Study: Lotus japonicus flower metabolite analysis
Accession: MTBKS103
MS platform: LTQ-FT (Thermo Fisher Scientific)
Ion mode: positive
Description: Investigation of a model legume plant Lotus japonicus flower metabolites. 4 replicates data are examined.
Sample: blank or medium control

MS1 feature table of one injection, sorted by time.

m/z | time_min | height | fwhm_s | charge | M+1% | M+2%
223.457 | 0.45 | 2.9e2 | 19 | - | - | -
243.243 | 5.23 | 2.6e3 | 5 | - | - | -
249.202 | 5.28 | 2.1e3 | 4 | - | - | -
295.262 | 5.60 | 3.6e3 | 12 | - | - | -
249.202 | 5.65 | 2.5e3 | 6 | - | - | -
378.358 | 5.76 | 3.2e3 | 16 | - | - | -
295.262 | 5.79 | 3.7e3 | 4 | - | - | -
246.170 | 5.83 | 3.4e3 | 8 | - | - | -
208.191 | 5.94 | 3.1e3 | 18 | - | - | -
271.274 | 5.98 | 2.6e3 | 9 | - | - | -
295.262 | 6.01 | 4.0e3 | 40 | - | - | -
246.170 | 6.03 | 2.6e3 | 5 | - | - | -
306.264 | 6.21 | 3.1e3 | 4 | - | - | -
324.217 | 6.22 | 2.5e3 | 7 | - | - | -
304.248 | 6.25 | 2.3e3 | 7 | - | - | -
271.274 | 6.25 | 2.2e3 | 9 | - | - | -
378.357 | 6.30 | 2.6e3 | 16 | - | - | -
294.271 | 6.34 | 1.6e3 | 3 | - | - | -
271.274 | 6.41 | 3.5e3 | 7 | - | - | -
238.201 | 6.44 | 2.4e3 | 7 | - | - | -
296.267 | 6.52 | 1.9e3 | 3 | - | - | -
306.263 | 6.64 | 2.3e3 | 3 | - | - | -
225.189 | 6.82 | 1.3e3 | 3 | - | - | -
378.358 | 6.92 | 2.7e3 | 4 | - | - | -
323.299 | 6.99 | 3.8e3 | 25 | - | - | -
238.201 | 7.04 | 2.9e3 | 4 | - | - | -
306.264 | 7.11 | 3.4e3 | 6 | - | - | -
336.311 | 7.13 | 2.0e3 | 3 | - | - | -
324.217 | 7.16 | 2.1e3 | 5 | - | - | -
271.274 | 7.34 | 3.0e3 | 8 | - | - | -
304.248 | 7.39 | 2.5e3 | 3 | - | - | -
306.264 | 7.39 | 2.3e3 | 8 | - | - | -
295.262 | 7.42 | 3.1e3 | 10 | - | - | -
238.201 | 7.45 | 2.2e3 | 4 | - | - | -
279.159 | 7.45 | 1.9e3 | 3 | - | - | -
296.267 | 7.58 | 1.9e3 | 4 | - | - | -
295.262 | 7.63 | 3.1e3 | 12 | - | - | -
306.264 | 7.63 | 2.9e3 | 7 | - | - | -
304.248 | 7.66 | 2.6e3 | 6 | - | - | -
324.207 | 7.66 | 2.3e3 | 6 | - | - | -
